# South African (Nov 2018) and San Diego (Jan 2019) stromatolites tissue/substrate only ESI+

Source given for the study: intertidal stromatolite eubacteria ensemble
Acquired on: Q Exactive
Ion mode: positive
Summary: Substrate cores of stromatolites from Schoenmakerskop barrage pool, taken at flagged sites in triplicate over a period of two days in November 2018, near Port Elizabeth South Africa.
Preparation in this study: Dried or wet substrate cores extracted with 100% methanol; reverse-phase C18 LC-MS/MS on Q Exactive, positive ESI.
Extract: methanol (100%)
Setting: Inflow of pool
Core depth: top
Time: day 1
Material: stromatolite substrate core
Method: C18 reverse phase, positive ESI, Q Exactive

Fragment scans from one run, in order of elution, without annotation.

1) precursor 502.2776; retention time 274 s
pic 125.0170 intensité 13
pic 127.0328 intensité 9
pic 159.0052 intensité 29
pic 161.0206 intensité 6
pic 185.0984 intensité 13
pic 212.7539 intensité 5
pic 217.0711 intensité 7
pic 359.3505 intensité 6
pic 361.2707 intensité 7
pic 397.8344 intensité 6
pic 399.2146 intensité 19
pic 458.2873 intensité 100

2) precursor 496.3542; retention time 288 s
pic 86.0965 intensité 9
pic 95.0855 intensité 1
pic 98.9848 intensité 1
pic 104.1072 intensité 2
pic 121.1010 intensité 1
pic 125.0001 intensité 5
pic 144.1020 intensité 5
pic 152.1577 intensité 1
pic 184.0734 intensité 100
pic 236.1496 intensité 31
pic 478.3533 intensité 10
pic 480.9125 intensité 1

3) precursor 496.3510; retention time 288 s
pic 86.0967 intensité 10
pic 113.0324 intensité 2
pic 124.9999 intensité 7
pic 184.0736 intensité 100
pic 189.7986 intensité 2
pic 200.9222 intensité 2
pic 203.2354 intensité 2
pic 235.0096 intensité 2
pic 236.1497 intensité 31
pic 289.2646 intensité 2
pic 321.9103 intensité 2
pic 478.3531 intensité 10

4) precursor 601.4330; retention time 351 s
pic 309.2118 intensité 5
pic 311.1907 intensité 6
pic 325.2046 intensité 17
pic 327.2215 intensité 26
pic 337.2045 intensité 6
pic 339.2205 intensité 22
pic 341.2327 intensité 4
pic 343.2161 intensité 5
pic 353.2357 intensité 4
pic 355.2154 intensité 6
pic 393.2661 intensité 5
pic 517.3922 intensité 8
pic 519.4114 intensité 4
pic 535.4003 intensité 9
pic 537.4186 intensité 13
pic 553.4140 intensité 27
pic 555.4301 intensité 100
pic 601.4371 intensité 11

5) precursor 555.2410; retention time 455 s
pic 91.0572 intensité 7
pic 223.0652 intensité 8
pic 224.0644 intensité 5
pic 225.0426 intensité 4
pic 226.0436 intensité 4
pic 285.0103 intensité 4
pic 286.0093 intensité 6
pic 299.0622 intensité 4
pic 300.0622 intensité 6
pic 355.0705 intensité 6
pic 356.0705 intensité 13
pic 371.1005 intensité 2
pic 372.1030 intensité 4
pic 509.2323 intensité 4
pic 511.2406 intensité 2
pic 522.2036 intensité 3
pic 537.2256 intensité 38
pic 555.2368 intensité 100

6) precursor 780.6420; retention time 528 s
pic 85.9944 intensité 3
pic 92.8920 intensité 4
pic 118.0863 intensité 19
pic 141.9058 intensité 4
pic 145.9254 intensité 3
pic 146.9817 intensité 5
pic 184.0734 intensité 27
pic 235.2122 intensité 4
pic 252.1442 intensité 81
pic 359.8209 intensité 4
pic 436.3734 intensité 4
pic 498.3769 intensité 26
pic 516.3889 intensité 51
pic 780.6372 intensité 100

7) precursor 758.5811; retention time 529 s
pic 86.0964 intensité 12
pic 125.0001 intensité 5
pic 163.1317 intensité 3
pic 184.0735 intensité 100
pic 257.9629 intensité 3
pic 282.9425 intensité 3
pic 350.7828 intensité 3
pic 404.0026 intensité 3
pic 484.4658 intensité 3
pic 671.5231 intensité 31
pic 684.5504 intensité 4
pic 742.2987 intensité 3
pic 758.5895 intensité 17

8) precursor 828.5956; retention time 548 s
pic 76.0469 intensité 4
pic 115.8857 intensité 4
pic 134.0747 intensité 4
pic 228.9692 intensité 5
pic 347.2178 intensité 26
pic 360.7125 intensité 5
pic 587.4291 intensité 11
pic 741.5261 intensité 100
pic 744.8279 intensité 5
pic 828.5971 intensité 17

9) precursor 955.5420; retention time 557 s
pic 274.6958 intensité 4
pic 513.1775 intensité 67
pic 523.1592 intensité 49
pic 551.1938 intensité 8
pic 555.1870 intensité 100
pic 572.1909 intensité 49
pic 573.1978 intensité 7
pic 609.1932 intensité 7
pic 627.2104 intensité 94
pic 645.2190 intensité 43
pic 677.2449 intensité 12

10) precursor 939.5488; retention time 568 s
pic 90.0724 intensité 3
pic 130.8669 intensité 3
pic 433.5073 intensité 3
pic 497.1833 intensité 15
pic 541.5909 intensité 4
pic 556.1956 intensité 100
pic 569.2053 intensité 5
pic 629.2249 intensité 67
pic 789.4210 intensité 4

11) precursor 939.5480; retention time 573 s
pic 496.1768 intensité 2
pic 497.1825 intensité 18
pic 497.2519 intensité 1
pic 524.1702 intensité 3
pic 556.1957 intensité 100
pic 557.1987 intensité 2
pic 569.2015 intensité 6
pic 574.2115 intensité 1
pic 587.2145 intensité 3
pic 597.2075 intensité 1
pic 629.2246 intensité 67
pic 661.2505 intensité 2

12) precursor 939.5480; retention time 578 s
pic 157.1582 intensité 1
pic 274.0437 intensité 2
pic 419.8913 intensité 1
pic 427.0388 intensité 1
pic 497.1828 intensité 16
pic 524.1671 intensité 3
pic 541.1687 intensité 2
pic 556.1952 intensité 100
pic 569.2028 intensité 7
pic 574.2049 intensité 2
pic 587.2151 intensité 2
pic 600.1829 intensité 2
pic 629.2251 intensité 76
pic 660.1932 intensité 1
pic 661.2496 intensité 4

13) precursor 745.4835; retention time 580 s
pic 95.0856 intensité 4
pic 167.9121 intensité 4
pic 217.9557 intensité 4
pic 469.2777 intensité 15
pic 517.2795 intensité 20
pic 745.4863 intensité 100

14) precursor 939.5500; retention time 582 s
pic 91.8649 intensité 4
pic 496.1691 intensité 3
pic 497.1834 intensité 16
pic 556.1958 intensité 100
pic 569.2023 intensité 6
pic 600.1644 intensité 3
pic 629.2249 intensité 74
pic 661.2549 intensité 6

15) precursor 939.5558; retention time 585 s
pic 128.8953 intensité 5
pic 209.8190 intensité 5
pic 232.8787 intensité 5
pic 245.7521 intensité 6
pic 497.1801 intensité 15
pic 556.1960 intensité 100
pic 629.2238 intensité 68
pic 661.2449 intensité 8
pic 749.5106 intensité 6
pic 842.6987 intensité 6

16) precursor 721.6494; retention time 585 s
pic 83.9976 intensité 4
pic 116.0707 intensité 23
pic 118.8539 intensité 4
pic 380.3164 intensité 61
pic 402.2739 intensité 4
pic 407.0628 intensité 4
pic 439.3876 intensité 4
pic 634.5116 intensité 4
pic 721.6480 intensité 100

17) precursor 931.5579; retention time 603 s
pic 493.2246 intensité 7
pic 499.3242 intensité 5
pic 561.2083 intensité 9
pic 565.2454 intensité 100
pic 566.2537 intensité 41
pic 593.2374 intensité 11
pic 621.2311 intensité 9
pic 653.2595 intensité 41

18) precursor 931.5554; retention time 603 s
pic 132.9405 intensité 4
pic 260.1375 intensité 5
pic 374.6975 intensité 4
pic 493.2247 intensité 10
pic 537.2492 intensité 7
pic 561.2194 intensité 6
pic 565.2449 intensité 100
pic 566.2536 intensité 47
pic 593.2378 intensité 12
pic 621.2368 intensité 7
pic 653.2595 intensité 62
pic 705.0065 intensité 5

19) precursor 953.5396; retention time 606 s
pic 103.0153 intensité 6
pic 189.1560 intensité 6
pic 252.2865 intensité 6
pic 515.2062 intensité 44
pic 529.2213 intensité 14
pic 539.1965 intensité 6
pic 543.2338 intensité 6
pic 553.2240 intensité 7
pic 571.2333 intensité 34
pic 573.2283 intensité 7
pic 587.2267 intensité 95
pic 588.2402 intensité 27
pic 597.2110 intensité 12
pic 615.2224 intensité 24
pic 643.2161 intensité 79
pic 669.0299 intensité 7
pic 675.2420 intensité 100
pic 953.5356 intensité 65

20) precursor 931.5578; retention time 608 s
pic 88.8684 intensité 2
pic 127.9257 intensité 2
pic 297.7251 intensité 3
pic 413.3566 intensité 3
pic 493.2243 intensité 4
pic 537.2509 intensité 6
pic 551.2294 intensité 5
pic 561.2138 intensité 4
pic 565.2449 intensité 100
pic 566.2531 intensité 41
pic 575.7889 intensité 3
pic 593.2410 intensité 14
pic 621.2292 intensité 12
pic 625.2653 intensité 4
pic 653.2604 intensité 44
pic 769.4253 intensité 3
pic 920.9067 intensité 3

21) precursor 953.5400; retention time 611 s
pic 347.0973 intensité 7
pic 418.2464 intensité 5
pic 515.2049 intensité 32
pic 569.2134 intensité 6
pic 571.2335 intensité 29
pic 587.2264 intensité 88
pic 588.2367 intensité 18
pic 597.2154 intensité 7
pic 615.2216 intensité 15
pic 643.2149 intensité 61
pic 675.2419 intensité 100
pic 946.9172 intensité 7
pic 953.5420 intensité 62

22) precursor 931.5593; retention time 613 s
pic 95.1135 intensité 3
pic 302.1728 intensité 4
pic 376.3965 intensité 4
pic 444.2091 intensité 4
pic 493.2234 intensité 8
pic 537.2499 intensité 5
pic 551.2230 intensité 4
pic 565.2456 intensité 100
pic 566.2514 intensité 42
pic 575.2283 intensité 4
pic 593.2402 intensité 12
pic 621.2338 intensité 9
pic 625.2668 intensité 6
pic 653.2601 intensité 50
pic 737.2556 intensité 4

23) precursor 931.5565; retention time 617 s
pic 469.4496 intensité 5
pic 561.2148 intensité 8
pic 565.2446 intensité 100
pic 566.2507 intensité 49
pic 593.2386 intensité 19
pic 653.2592 intensité 56
pic 893.9771 intensité 7

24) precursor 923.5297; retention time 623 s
pic 78.9550 intensité 6
pic 81.8743 intensité 6
pic 85.9368 intensité 6
pic 96.1069 intensité 7
pic 140.0703 intensité 6
pic 233.1854 intensité 6
pic 440.8240 intensité 8
pic 494.2219 intensité 9
pic 551.2076 intensité 16
pic 569.2170 intensité 10
pic 595.1974 intensité 20
pic 645.2328 intensité 100
pic 923.5253 intensité 26

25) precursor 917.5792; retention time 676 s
pic 451.2506 intensité 12
pic 462.2807 intensité 5
pic 475.2151 intensité 7
pic 503.2457 intensité 9
pic 519.2364 intensité 28
pic 536.2413 intensité 16
pic 536.8654 intensité 5
pic 537.2501 intensité 6
pic 551.2661 intensité 72
pic 562.1780 intensité 7
pic 565.2421 intensité 14
pic 608.2565 intensité 14
pic 614.3591 intensité 5
pic 621.2659 intensité 7
pic 638.2724 intensité 7
pic 639.2821 intensité 100
pic 666.4941 intensité 5
pic 917.5740 intensité 36

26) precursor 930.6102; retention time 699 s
pic 209.7876 intensité 5
pic 446.2471 intensité 10
pic 473.3843 intensité 6
pic 473.4487 intensité 5
pic 491.2094 intensité 8
pic 501.2344 intensité 12
pic 502.2350 intensité 9
pic 503.2448 intensité 69
pic 505.2342 intensité 6
pic 519.2399 intensité 8
pic 520.2461 intensité 15
pic 547.2336 intensité 67
pic 564.2946 intensité 10
pic 579.2593 intensité 13
pic 606.2481 intensité 42
pic 607.2534 intensité 90
pic 879.0737 intensité 5
pic 885.5510 intensité 100

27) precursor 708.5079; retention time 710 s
pic 91.8706 intensité 5
pic 236.1494 intensité 6
pic 327.0787 intensité 9
pic 383.1415 intensité 28
pic 384.1390 intensité 3
pic 439.2037 intensité 53
pic 440.2076 intensité 7
pic 441.2089 intensité 5
pic 495.2660 intensité 100
pic 496.2700 intensité 13
pic 497.2708 intensité 14
pic 551.3278 intensité 44
pic 552.3295 intensité 4
pic 553.3329 intensité 6
pic 607.3913 intensité 46
pic 609.3969 intensité 8
pic 663.4551 intensité 32
pic 665.4571 intensité 8

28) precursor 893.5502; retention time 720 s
pic 481.1874 intensité 6
pic 482.1897 intensité 11
pic 510.2024 intensité 3
pic 524.2192 intensité 1
pic 538.2328 intensité 2
pic 539.2416 intensité 100
pic 555.2239 intensité 2
pic 583.2217 intensité 2
pic 614.2391 intensité 10
pic 615.2422 intensité 23
pic 893.5529 intensité 8

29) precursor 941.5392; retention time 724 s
pic 79.9416 intensité 4
pic 81.8939 intensité 4
pic 169.1208 intensité 4
pic 239.1939 intensité 4
pic 404.6656 intensité 4
pic 445.2120 intensité 4
pic 465.1888 intensité 5
pic 527.2050 intensité 100
pic 559.2321 intensité 13
pic 581.2448 intensité 21
pic 631.2168 intensité 10
pic 663.2377 intensité 8
pic 771.2122 intensité 5
pic 859.5383 intensité 8
pic 881.5192 intensité 9
pic 941.5289 intensité 9

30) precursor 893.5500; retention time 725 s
pic 341.3997 intensité 1
pic 481.1855 intensité 6
pic 482.1913 intensité 12
pic 510.2008 intensité 3
pic 538.2310 intensité 2
pic 539.2414 intensité 100
pic 555.2286 intensité 1
pic 570.2606 intensité 1
pic 583.2174 intensité 2
pic 614.2387 intensité 9
pic 615.2422 intensité 26
pic 768.1721 intensité 1
pic 893.5529 intensité 8

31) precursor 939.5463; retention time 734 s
pic 119.9739 intensité 7
pic 258.1212 intensité 8
pic 274.8976 intensité 8
pic 513.1835 intensité 9
pic 514.1777 intensité 8
pic 525.2136 intensité 23
pic 526.2169 intensité 35
pic 537.6686 intensité 7
pic 553.7307 intensité 8
pic 555.1914 intensité 13
pic 556.1892 intensité 26
pic 574.2465 intensité 14
pic 601.2283 intensité 53
pic 602.2309 intensité 100
pic 629.2267 intensité 28
pic 660.2538 intensité 7
pic 778.9391 intensité 7
pic 926.1638 intensité 10

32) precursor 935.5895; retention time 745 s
pic 437.2341 intensité 15
pic 451.2493 intensité 21
pic 465.2249 intensité 8
pic 475.2123 intensité 10
pic 491.2456 intensité 12
pic 509.2516 intensité 10
pic 519.2413 intensité 29
pic 523.2657 intensité 8
pic 536.2418 intensité 12
pic 537.2485 intensité 14
pic 551.2672 intensité 75
pic 553.2827 intensité 23
pic 597.2723 intensité 9
pic 616.6328 intensité 8
pic 638.2639 intensité 9
pic 639.2814 intensité 96
pic 657.2955 intensité 11
pic 935.5865 intensité 100

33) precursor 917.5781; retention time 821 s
pic 76.8742 intensité 6
pic 200.9101 intensité 6
pic 324.7261 intensité 6
pic 424.9810 intensité 6
pic 516.1636 intensité 6
pic 530.2314 intensité 10
pic 545.2497 intensité 12
pic 561.2540 intensité 30
pic 589.2471 intensité 28
pic 621.2711 intensité 100
pic 623.2460 intensité 14
pic 639.2819 intensité 33
pic 899.5645 intensité 13

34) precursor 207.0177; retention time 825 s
pic 84.9460 intensité 1
pic 98.9613 intensité 1
pic 115.9641 intensité 100
pic 116.9719 intensité 6
pic 124.0871 intensité 1
pic 133.9747 intensité 22
pic 138.9797 intensité 1
pic 142.9749 intensité 2
pic 148.0871 intensité 3
pic 149.0711 intensité 1
pic 156.9908 intensité 5
pic 165.1136 intensité 6
pic 165.9910 intensité 8
pic 166.0972 intensité 2
pic 184.0016 intensité 13
pic 189.1138 intensité 1
pic 190.0973 intensité 3
